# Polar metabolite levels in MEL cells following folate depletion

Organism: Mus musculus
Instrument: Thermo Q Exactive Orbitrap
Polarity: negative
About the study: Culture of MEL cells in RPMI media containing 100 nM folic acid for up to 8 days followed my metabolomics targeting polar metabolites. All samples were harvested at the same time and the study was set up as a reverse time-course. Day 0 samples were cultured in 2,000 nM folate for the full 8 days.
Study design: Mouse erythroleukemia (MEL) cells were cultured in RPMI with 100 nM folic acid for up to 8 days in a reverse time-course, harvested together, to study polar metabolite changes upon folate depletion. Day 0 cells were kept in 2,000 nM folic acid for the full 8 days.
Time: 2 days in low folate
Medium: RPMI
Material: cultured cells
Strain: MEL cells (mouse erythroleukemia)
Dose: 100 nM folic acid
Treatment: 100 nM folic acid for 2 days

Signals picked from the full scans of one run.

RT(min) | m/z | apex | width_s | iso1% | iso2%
5.45 | 178.018 | 3.8e4 | 35 | - | -
5.45 | 220.179 | 3.7e4 | 12 | - | -
5.47 | 144.031 | 6.0e5 | 76 | - | -
5.47 | 130.082 | 3.2e5 | 11 | - | -
5.47 | 130.092 | 2.5e5 | 23 | - | -
5.47 | 84.009 | 2.1e5 | 30 | - | -
5.47 | 269.027 | 1.2e5 | 23 | - | -
5.47 | 248.974 | 8.6e4 | 265 | - | -
5.47 | 347.044 | 7.2e4 | 11 | - | -
5.47 | 215.013 | 6.2e4 | 26 | - | -
5.47 | 166.051 | 5.5e4 | 40 | - | -
5.47 | 208.078 | 5.4e4 | 16 | - | -
5.47 | 264.045 | 4.8e4 | 29 | - | -
5.47 | 182.054 | 3.8e4 | 32 | - | -
5.47 | 390.983 | 3.4e4 | 23 | - | -
5.50 | 130.094 | 1.2e5 | 11 | - | -
5.50 | 103.040 | 1.2e5 | 42 | - | -
5.50 | 130.127 | 9.4e4 | 17 | - | -
5.50 | 142.015 | 8.4e4 | 78 | - | -
5.50 | 274.982 | 6.2e4 | 25 | - | -
5.50 | 130.037 | 5.2e4 | 24 | - | -
5.50 | 311.151 | 4.3e4 | 14 | - | -
5.50 | 154.051 | 4.1e4 | 14 | - | -
5.50 | 215.093 | 4.0e4 | 14 | - | -
5.50 | 128.072 | 3.7e4 | 20 | - | -
5.50 | 193.087 | 3.4e4 | 9 | - | -
5.52 | 116.960 | 4.6e5 | 66 | - | -
5.52 | 136.102 | 3.8e5 | 19 | - | -
5.52 | 114.020 | 2.5e5 | 89 | - | -
5.52 | 245.048 | 1.5e5 | 16 | - | -
5.52 | 125.901 | 1.2e5 | 23 | - | -
5.52 | 188.021 | 9.3e4 | 49 | - | -
5.52 | 304.105 | 7.2e4 | 23 | - | -
5.52 | 397.228 | 5.7e4 | 9 | - | -
5.52 | 197.959 | 5.4e4 | 23 | - | -
5.52 | 226.076 | 4.3e4 | 19 | - | -
5.52 | 145.984 | 3.6e4 | 29 | - | -
5.55 | 158.083 | 1.3e5 | 17 | - | -
5.55 | 250.039 | 1.0e5 | 26 | - | -
5.55 | 170.080 | 8.7e4 | 13 | - | -
5.55 | 220.047 | 6.9e4 | 60 | - | -
5.55 | 140.072 | 5.2e4 | 13 | - | -
5.55 | 100.041 | 5.1e4 | 112 | - | -
5.55 | 190.008 | 4.7e4 | 13 | - | -
5.55 | 457.152 | 4.4e4 | 22 | - | -
5.55 | 183.103 | 4.0e4 | 9 | - | -
5.57 | 99.009 | 4.8e5 | 148 | - | -
5.57 | 210.983 | 2.2e5 | 85 | - | -
5.57 | 89.003 | 2.2e5 | 9 | - | -
5.57 | 136.108 | 8.5e4 | 16 | - | -
5.57 | 259.964 | 6.0e4 | 27 | - | -
5.57 | 212.018 | 5.3e4 | 19 | - | -
5.59 | 130.093 | 3.5e5 | 20 | - | -
5.59 | 146.046 | 1.2e5 | 24 | - | -
5.59 | 146.025 | 6.3e4 | 24 | - | -
5.59 | 192.043 | 6.2e4 | 36 | - | -
5.59 | 130.129 | 4.7e4 | 11 | - | -
5.59 | 86.025 | 3.8e4 | 11 | - | -
5.62 | 193.072 | 3.0e5 | 16 | - | -
5.62 | 131.085 | 1.7e5 | 22 | - | -
5.62 | 167.058 | 9.2e4 | 209 | - | -
5.62 | 99.020 | 6.7e4 | 24 | - | -
5.62 | 219.078 | 5.6e4 | 21 | - | -
5.62 | 213.012 | 5.2e4 | 14 | - | -
5.62 | 191.011 | 5.1e4 | 10 | - | -
5.62 | 371.976 | 5.0e4 | 62 | - | -
5.62 | 279.072 | 4.9e4 | 19 | - | -
5.62 | 207.140 | 4.0e4 | 21 | - | -
5.64 | 154.948 | 1.1e5 | 16 | - | -
5.64 | 194.940 | 9.3e4 | 14 | - | -
5.64 | 130.038 | 8.8e4 | 13 | - | -
5.64 | 213.078 | 5.7e4 | 26 | - | -
5.64 | 330.132 | 5.5e4 | 42 | - | -
5.67 | 206.047 | 9.9e4 | 180 | - | -
5.67 | 142.999 | 9.6e4 | 10 | - | -
5.67 | 129.024 | 7.6e4 | 13 | - | -
5.67 | 116.940 | 4.4e4 | 213 | - | -
5.67 | 295.183 | 4.0e4 | 16 | - | -
5.67 | 274.021 | 3.9e4 | 11 | - | -
5.69 | 173.027 | 8.3e4 | 49 | - | -
5.69 | 320.897 | 6.0e4 | 61 | - | -
5.69 | 120.973 | 4.5e4 | 11 | - | -
5.69 | 390.983 | 4.4e4 | 17 | - | -
5.69 | 140.036 | 3.8e4 | 13 | - | -
5.71 | 214.084 | 4.1e5 | 17 | - | -
5.71 | 125.900 | 1.1e5 | 10 | - | -
5.71 | 91.745 | 3.7e4 | 17 | - | -
5.74 | 145.034 | 4.6e4 | 10 | - | -
5.76 | 232.925 | 2.6e5 | 13 | - | -
5.76 | 89.053 | 2.3e5 | 24 | - | -
5.76 | 156.944 | 1.6e5 | 207 | - | -
5.76 | 287.058 | 7.7e4 | 14 | - | -
5.79 | 398.059 | 4.0e4 | 9 | - | -
5.81 | 291.042 | 4.3e4 | 9 | - | -
5.83 | 126.020 | 9.0e4 | 99 | - | -
5.83 | 74.025 | 7.2e4 | 92 | - | -
5.86 | 261.007 | 8.4e4 | 29 | - | -
5.86 | 131.036 | 6.2e4 | 20 | - | -
5.86 | 135.046 | 6.0e4 | 33 | - | -
5.86 | 321.212 | 6.0e4 | 223 | - | -
